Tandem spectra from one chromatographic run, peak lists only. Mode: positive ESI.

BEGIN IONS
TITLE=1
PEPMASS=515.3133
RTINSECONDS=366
86.101 14
104.111 58
105.115 4
146.986 19
162.950 3
164.998 4
180.960 3
198.974 4
313.276 22
459.250 100
460.253 15
478.332 7
479.336 3
485.782 4
486.277 4
515.316 65
END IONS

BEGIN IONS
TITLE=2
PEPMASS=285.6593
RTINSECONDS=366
85.109 21
86.101 37
96.092 23
104.106 26
112.036 43
112.996 44
125.002 35
131.002 23
133.106 35
136.936 22
154.946 23
162.939 23
172.952 19
173.886 45
181.968 21
184.076 100
190.966 24
198.970 20
215.088 28
228.987 24
244.032 37
247.121 30
248.242 23
251.993 63
267.775 26
269.988 28
275.154 60
276.771 29
281.926 35
END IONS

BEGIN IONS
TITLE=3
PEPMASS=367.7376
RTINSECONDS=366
86.107 13
104.109 20
112.999 9
125.010 9
125.992 13
154.944 12
184.076 37
189.000 8
198.974 10
210.926 9
216.981 10
239.139 20
257.108 8
257.143 30
258.038 8
267.800 8
267.835 10
268.152 15
275.155 76
276.163 14
276.835 10
277.128 9
277.157 100
279.150 11
285.309 9
286.163 24
288.159 12
293.162 29
296.058 12
297.169 16
298.169 9
304.151 8
313.200 8
314.063 12
321.169 10
331.210 14
END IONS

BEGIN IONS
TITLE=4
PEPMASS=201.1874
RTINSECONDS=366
81.077 4
83.055 3
83.092 10
85.069 3
85.104 5
89.066 24
90.955 4
95.092 9
97.108 4
99.082 4
101.062 2
103.078 16
107.077 5
115.942 3
116.010 3
117.093 12
121.111 2
123.113 3
125.097 4
131.110 6
132.111 2
150.130 4
177.152 3
179.105 3
183.185 3
201.187 100
END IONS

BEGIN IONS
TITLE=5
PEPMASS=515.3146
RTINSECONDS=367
86.101 8
104.111 67
146.985 11
184.075 6
313.272 15
459.247 100
460.251 12
478.330 7
515.316 47
END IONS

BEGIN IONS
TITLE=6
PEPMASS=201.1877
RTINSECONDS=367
81.077 2
83.053 4
83.089 4
85.104 2
89.064 22
90.069 1
93.076 5
95.093 5
96.094 3
97.110 2
97.994 3
101.061 4
103.080 23
104.083 1
106.067 2
111.080 1
117.070 2
117.095 12
121.090 3
121.157 2
123.113 1
125.101 2
131.110 6
135.105 3
135.124 2
136.126 1
139.115 2
146.137 2
147.092 2
152.029 1
155.978 1
173.160 1
179.113 1
181.162 3
183.179 6
201.188 100
END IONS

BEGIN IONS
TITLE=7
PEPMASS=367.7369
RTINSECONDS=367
88.940 13
104.110 21
112.984 12
131.006 11
154.947 11
158.038 11
166.070 8
167.045 16
172.956 13
180.962 14
184.078 28
184.191 9
198.968 12
199.989 9
204.093 10
216.983 12
220.936 9
239.134 9
257.143 25
257.755 8
258.047 8
265.324 8
268.147 15
275.155 100
276.154 14
277.157 62
278.162 8
285.867 8
286.161 24
288.347 9
293.162 31
298.672 10
303.119 8
311.174 19
313.208 11
314.069 16
END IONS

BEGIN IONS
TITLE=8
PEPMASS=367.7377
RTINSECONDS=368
104.116 19
108.021 14
112.992 21
162.949 19
167.054 31
169.044 17
170.065 20
175.030 18
176.051 23
178.017 18
180.961 16
184.057 23
184.076 54
210.963 22
216.977 22
246.989 16
257.143 18
258.036 18
267.855 18
268.157 16
274.038 15
275.153 97
276.155 24
276.872 22
277.120 29
277.156 100
283.951 20
286.160 48
293.166 37
295.175 15
296.059 27
297.171 15
311.191 18
313.211 19
314.067 53
349.242 15
END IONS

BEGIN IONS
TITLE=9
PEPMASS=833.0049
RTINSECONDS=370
104.112 28
111.054 8
129.058 13
138.060 37
139.064 9
147.072 14
168.072 12
178.997 8
185.001 8
186.070 8
188.106 8
204.046 8
204.089 100
265.274 16
277.169 14
282.282 12
300.294 14
366.137 9
378.703 8
455.226 15
487.137 8
496.340 13
518.312 12
605.419 7
605.919 8
631.089 7
646.619 10
664.575 8
664.618 20
665.631 15
668.322 8
682.639 48
683.642 31
683.780 9
684.643 12
758.242 8
END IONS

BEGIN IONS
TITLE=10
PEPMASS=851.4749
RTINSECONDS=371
138.057 11
163.006 10
168.067 13
186.079 15
187.152 10
201.009 14
219.019 14
231.022 14
282.280 11
286.163 8
297.161 9
350.186 9
381.062 9
413.298 11
425.399 10
434.348 10
438.152 9
447.325 13
460.238 8
518.324 11
523.364 11
631.071 9
633.414 12
639.643 10
664.322 9
681.364 12
705.409 14
705.921 22
712.254 10
716.013 11
743.128 9
778.425 19
778.931 34
779.454 16
794.629 10
851.474 100
END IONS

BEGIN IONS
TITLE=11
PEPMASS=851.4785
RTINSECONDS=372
104.111 27
131.125 8
138.057 18
184.080 8
186.080 8
199.194 6
202.010 11
220.151 6
243.106 6
278.041 7
284.088 6
297.120 7
357.099 6
368.179 6
438.131 6
438.657 10
464.339 12
485.785 8
519.346 8
523.329 8
546.662 9
569.682 7
594.767 7
633.905 6
687.853 8
697.408 8
742.195 8
778.451 20
778.946 10
779.448 11
779.962 7
782.401 7
803.796 8
805.334 7
841.953 6
851.469 100
END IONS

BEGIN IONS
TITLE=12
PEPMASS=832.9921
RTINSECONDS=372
75.051 13
104.111 11
126.058 9
127.043 9
138.059 13
140.061 9
144.071 14
154.015 9
168.068 47
191.045 9
203.033 13
204.088 100
205.093 15
264.268 14
282.280 42
283.285 15
300.290 9
306.948 11
350.149 13
366.141 30
383.155 10
496.355 11
539.038 9
605.411 10
628.609 12
662.687 9
664.632 38
665.618 11
682.619 41
682.665 19
683.405 10
683.651 22
684.641 9
720.285 10
789.100 10
810.636 10
END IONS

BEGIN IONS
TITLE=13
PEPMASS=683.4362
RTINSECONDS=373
171.043 6
190.965 5
199.968 6
217.124 5
232.894 5
244.027 6
261.134 5
293.172 6
305.874 6
316.868 6
332.126 5
400.100 5
411.762 6
423.214 5
440.711 6
441.200 6
459.252 6
474.057 6
477.232 9
482.748 5
515.321 7
537.462 5
538.500 7
538.932 8
539.458 5
539.524 15
555.054 6
562.294 5
572.723 7
621.767 6
634.016 6
640.294 9
642.475 7
657.058 5
681.435 10
683.431 100
END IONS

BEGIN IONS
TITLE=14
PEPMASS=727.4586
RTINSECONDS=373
104.111 17
184.078 18
225.045 4
226.902 6
227.029 4
267.911 5
277.249 5
279.026 5
296.090 4
298.982 6
339.022 4
342.326 7
418.196 9
422.065 4
435.693 4
437.205 4
477.580 4
491.246 7
495.250 5
518.096 6
529.729 4
543.270 5
587.847 4
616.317 5
634.616 5
641.353 9
643.014 4
658.089 5
659.024 6
664.455 6
665.318 5
666.692 5
697.479 4
707.986 4
717.070 4
727.464 100
END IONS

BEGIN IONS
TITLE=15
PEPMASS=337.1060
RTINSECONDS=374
95.028 7
147.122 6
153.072 4
157.027 7
173.997 8
185.012 5
191.904 5
212.163 6
231.089 5
271.068 5
277.156 6
281.267 7
306.131 5
323.711 5
331.218 7
335.132 4
337.107 100
END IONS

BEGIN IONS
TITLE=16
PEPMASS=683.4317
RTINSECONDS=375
109.104 2
214.077 2
227.120 2
241.057 2
267.167 2
267.262 3
285.169 3
286.184 3
289.047 2
303.185 12
321.194 2
332.896 2
342.204 3
357.080 3
359.214 2
360.222 4
373.759 4
378.228 3
394.679 2
466.335 2
481.240 3
496.229 3
537.455 3
552.408 3
554.290 2
559.268 3
597.317 6
624.868 3
644.451 5
672.115 2
675.135 2
679.508 3
680.338 2
680.438 4
681.410 3
683.434 100
END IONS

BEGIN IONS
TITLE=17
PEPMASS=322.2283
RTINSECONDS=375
85.107 4
93.025 2
95.089 3
112.033 42
121.038 8
131.005 12
149.015 14
167.024 8
211.208 4
212.223 2
217.131 71
218.136 4
223.050 19
267.165 3
285.177 8
285.245 4
303.185 32
304.187 7
322.229 100
END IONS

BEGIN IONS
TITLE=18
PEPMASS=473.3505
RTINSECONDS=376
112.033 18
121.039 4
131.006 3
149.015 3
217.130 15
223.051 9
285.173 3
303.185 13
322.229 100
322.729 43
323.233 8
324.230 3
342.743 5
359.213 6
473.353 3
END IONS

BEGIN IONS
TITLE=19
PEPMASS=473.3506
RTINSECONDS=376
112.032 23
121.037 5
131.006 3
217.129 17
223.051 13
285.176 3
303.187 11
322.229 100
322.729 48
323.232 11
359.214 6
473.347 3
END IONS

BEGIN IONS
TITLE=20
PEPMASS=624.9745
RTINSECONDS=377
112.032 7
217.130 18
223.051 6
303.185 6
322.228 48
322.730 17
323.230 5
325.236 100
326.238 10
473.351 25
473.852 15
474.358 6
540.006 5
622.028 82
623.032 13
END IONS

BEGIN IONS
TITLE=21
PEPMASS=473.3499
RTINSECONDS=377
81.077 5
85.104 4
95.093 7
112.032 28
121.033 3
131.007 5
136.005 3
149.018 7
178.055 4
217.129 23
218.142 5
223.050 24
267.165 4
275.181 4
298.204 4
303.186 16
321.253 4
322.228 100
322.731 30
323.232 17
323.716 6
324.241 4
342.735 5
343.246 3
343.740 3
359.200 7
377.221 12
381.204 3
390.260 3
471.228 3
471.338 5
473.346 8
END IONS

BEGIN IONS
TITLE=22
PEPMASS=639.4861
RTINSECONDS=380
75.048 5
118.003 4
159.131 5
188.102 6
191.005 5
210.899 4
217.271 5
231.982 7
242.286 5
250.958 5
257.135 5
299.143 7
321.210 20
322.110 4
335.186 5
339.222 92
340.221 8
345.250 5
357.178 8
357.231 90
358.230 14
373.223 6
375.244 41
376.255 5
412.069 5
418.305 5
446.334 5
487.832 5
495.447 7
549.140 5
585.281 5
595.045 6
597.484 5
623.360 5
637.284 5
639.489 100
END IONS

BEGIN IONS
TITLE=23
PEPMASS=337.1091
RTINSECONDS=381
83.016 8
84.965 4
125.023 8
149.137 6
154.943 7
168.057 7
178.146 4
198.221 5
203.059 5
272.884 4
286.250 6
297.179 4
297.213 5
307.130 4
319.205 5
321.259 4
329.779 8
331.213 4
335.260 13
337.107 100
END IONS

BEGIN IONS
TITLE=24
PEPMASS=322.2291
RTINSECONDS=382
81.073 3
85.104 5
95.090 13
106.023 4
112.033 15
121.036 5
131.005 13
132.018 4
137.143 4
149.013 13
151.013 3
167.005 3
167.028 17
205.040 3
211.207 10
217.044 3
217.132 28
220.010 3
221.028 3
223.052 12
225.052 5
226.136 3
231.226 4
265.257 4
267.171 8
272.324 3
277.191 3
278.799 4
283.265 3
285.174 9
285.247 8
286.251 5
294.217 4
303.183 32
304.866 4
322.228 100
END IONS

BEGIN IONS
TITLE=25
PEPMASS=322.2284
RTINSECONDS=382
75.050 8
81.076 5
84.084 6
85.070 7
85.104 5
131.003 24
149.020 8
167.026 8
168.023 7
185.011 11
185.037 5
205.036 6
211.215 7
213.114 6
217.132 29
223.051 10
225.124 6
226.062 5
226.134 10
228.085 5
241.051 9
256.164 4
260.084 6
285.175 14
285.202 7
285.244 21
285.714 6
291.905 4
303.041 9
303.187 39
322.230 100
END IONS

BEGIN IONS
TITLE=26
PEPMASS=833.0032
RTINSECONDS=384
75.049 12
85.033 5
138.060 34
163.063 9
168.069 41
184.079 6
186.077 5
204.089 100
205.093 12
264.270 10
265.281 5
282.280 17
300.288 7
350.145 13
366.134 11
385.386 5
386.878 5
387.206 5
407.246 6
482.667 5
510.319 5
512.200 12
513.201 5
536.311 5
551.756 5
588.705 5
641.942 5
658.248 8
664.628 14
665.629 21
682.633 50
683.647 21
684.647 9
757.252 6
829.486 5
829.943 6
END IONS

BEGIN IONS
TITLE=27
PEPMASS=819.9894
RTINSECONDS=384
75.049 7
138.062 18
149.060 9
168.064 15
184.077 32
186.079 15
198.979 7
204.089 100
242.034 7
264.270 12
282.024 8
282.280 15
300.288 11
350.147 10
353.738 8
366.144 18
477.019 7
506.130 10
593.912 7
596.264 9
611.859 10
620.598 7
638.564 9
638.619 19
639.625 20
656.619 42
656.874 9
657.612 9
657.625 14
657.677 12
658.259 10
658.627 16
659.244 11
665.962 14
674.938 7
741.391 10
END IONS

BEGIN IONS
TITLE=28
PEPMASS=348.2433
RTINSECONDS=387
81.075 2
85.110 2
110.110 2
112.000 2
112.033 28
112.996 3
114.037 3
121.037 8
123.093 2
131.003 6
149.020 6
149.135 4
153.126 2
159.050 1
167.025 3
197.087 2
209.113 2
219.207 3
221.226 2
223.048 7
230.099 2
230.138 32
231.139 2
237.166 2
237.225 4
293.179 4
295.138 2
311.191 41
311.269 2
312.193 3
312.269 1
321.047 1
329.202 19
330.214 5
331.231 2
348.244 100
END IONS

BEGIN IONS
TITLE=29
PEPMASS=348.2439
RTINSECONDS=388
81.074 3
84.021 4
95.090 4
97.104 4
103.127 4
112.032 22
116.061 3
121.036 9
135.128 5
149.016 10
149.137 4
167.026 6
180.150 3
191.026 4
209.024 6
219.212 3
220.221 3
221.126 5
223.051 14
228.888 4
230.078 6
230.136 32
230.183 3
237.220 7
262.225 4
275.172 4
277.167 3
278.946 3
283.196 3
311.190 26
311.242 4
312.196 13
315.181 3
329.204 18
330.197 7
348.246 100
END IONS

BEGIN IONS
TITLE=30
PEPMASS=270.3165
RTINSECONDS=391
84.965 5
136.901 7
144.028 9
149.131 6
169.082 6
183.076 5
187.097 6
200.134 6
229.095 7
230.221 5
239.052 7
244.097 13
252.209 7
270.319 100
END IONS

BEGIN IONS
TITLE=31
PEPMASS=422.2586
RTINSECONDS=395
79.059 12
95.091 20
107.074 13
109.064 15
111.083 12
120.095 12
133.103 12
143.048 11
155.013 29
155.186 11
161.140 10
167.023 34
169.084 18
175.084 11
175.161 18
176.149 10
191.039 14
197.049 10
221.103 23
222.056 10
227.142 10
252.265 12
267.152 15
267.267 17
268.850 12
339.314 13
349.276 10
358.228 12
367.189 12
367.270 14
368.191 11
385.204 10
386.296 16
395.258 12
403.312 13
422.260 100
END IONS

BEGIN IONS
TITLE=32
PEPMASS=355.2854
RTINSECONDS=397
77.009 8
121.090 7
127.093 6
137.128 6
141.112 6
151.114 8
189.165 11
228.978 7
246.232 6
259.157 7
263.223 10
263.249 19
264.904 10
265.055 6
278.179 6
313.288 7
318.155 7
329.656 8
331.305 25
337.277 12
338.287 8
349.315 6
355.281 100
END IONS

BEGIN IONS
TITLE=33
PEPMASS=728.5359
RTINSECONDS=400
206.126 5
243.144 6
337.207 6
374.259 48
374.761 20
375.262 4
377.267 100
378.270 17
551.400 15
551.899 12
552.408 4
END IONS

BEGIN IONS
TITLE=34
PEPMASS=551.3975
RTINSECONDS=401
104.110 4
112.032 7
131.004 6
149.015 8
161.137 3
167.027 5
197.120 11
206.126 9
243.143 7
319.194 6
337.204 36
338.206 7
339.210 4
355.219 3
374.258 100
374.760 62
375.184 4
375.262 14
376.392 6
548.411 8
549.414 5
END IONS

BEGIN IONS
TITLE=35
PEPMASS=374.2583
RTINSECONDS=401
81.074 4
93.075 4
95.091 4
112.030 9
113.142 6
116.970 4
121.105 4
123.125 3
125.100 3
131.012 5
133.036 4
135.115 4
149.080 5
153.135 8
165.168 4
167.023 7
175.158 8
197.124 6
198.109 6
206.129 7
221.019 4
223.048 4
243.148 7
259.033 4
263.239 5
264.234 4
271.096 4
301.725 5
315.115 5
317.172 4
326.772 4
337.204 20
337.273 4
359.221 4
361.220 5
374.259 100
END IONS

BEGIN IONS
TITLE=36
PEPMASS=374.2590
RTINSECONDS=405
79.024 4
81.073 5
95.090 6
98.981 2
117.069 4
121.035 3
131.004 4
137.101 4
149.015 14
151.148 3
153.130 3
161.136 3
167.020 8
175.035 3
177.172 3
195.136 4
197.106 6
206.121 8
215.143 5
224.127 3
227.101 4
243.147 4
245.240 3
263.239 11
264.238 3
297.239 3
319.196 11
337.209 43
337.274 4
338.213 11
339.005 4
339.205 3
355.222 4
359.224 3
362.236 3
374.259 100
END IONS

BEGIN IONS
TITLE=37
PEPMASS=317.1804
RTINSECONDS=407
93.075 8
95.090 9
96.093 6
110.976 7
134.108 9
136.934 9
149.061 10
155.984 6
161.027 6
162.023 6
165.017 10
191.034 12
197.029 6
203.061 5
209.160 4
213.115 6
225.804 7
246.113 5
267.117 5
272.123 7
279.127 9
279.233 7
281.108 5
282.762 5
295.232 4
317.179 100
END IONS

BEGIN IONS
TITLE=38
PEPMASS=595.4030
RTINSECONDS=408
317.179 48
318.183 9
323.200 3
335.190 100
336.194 14
358.196 4
592.454 4
END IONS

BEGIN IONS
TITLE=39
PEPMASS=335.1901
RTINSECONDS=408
83.092 63
95.090 35
111.123 61
131.007 43
144.999 55
146.996 55
151.101 49
151.979 39
153.997 37
154.978 45
154.999 33
169.018 86
170.997 33
172.992 49
174.992 43
193.028 47
204.990 49
206.002 37
209.059 41
217.028 47
219.088 69
221.034 37
226.050 43
239.059 84
241.246 59
243.044 43
253.193 33
277.074 49
281.105 100
291.082 31
331.150 37
335.188 100
END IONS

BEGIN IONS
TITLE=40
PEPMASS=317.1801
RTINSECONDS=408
105.039 11
107.082 8
128.159 8
143.007 10
149.067 26
150.069 14
153.021 10
156.080 12
183.066 9
190.032 9
206.076 9
230.920 10
231.108 10
237.077 8
254.063 9
257.145 10
275.077 12
276.025 9
279.124 8
295.113 10
297.137 11
305.159 12
317.182 100
END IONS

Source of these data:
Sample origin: Homo sapiens
MS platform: impact
Preparation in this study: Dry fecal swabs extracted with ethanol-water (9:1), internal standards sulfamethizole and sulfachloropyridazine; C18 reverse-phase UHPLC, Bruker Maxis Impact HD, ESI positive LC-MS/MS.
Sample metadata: extract: ethanol-water (9:1); clinical group: healthy; method: C18 reverse phase, ESI positive, Maxis Impact HD; time: day 18; material: feces
Title: Malawi Legume Study
Accession: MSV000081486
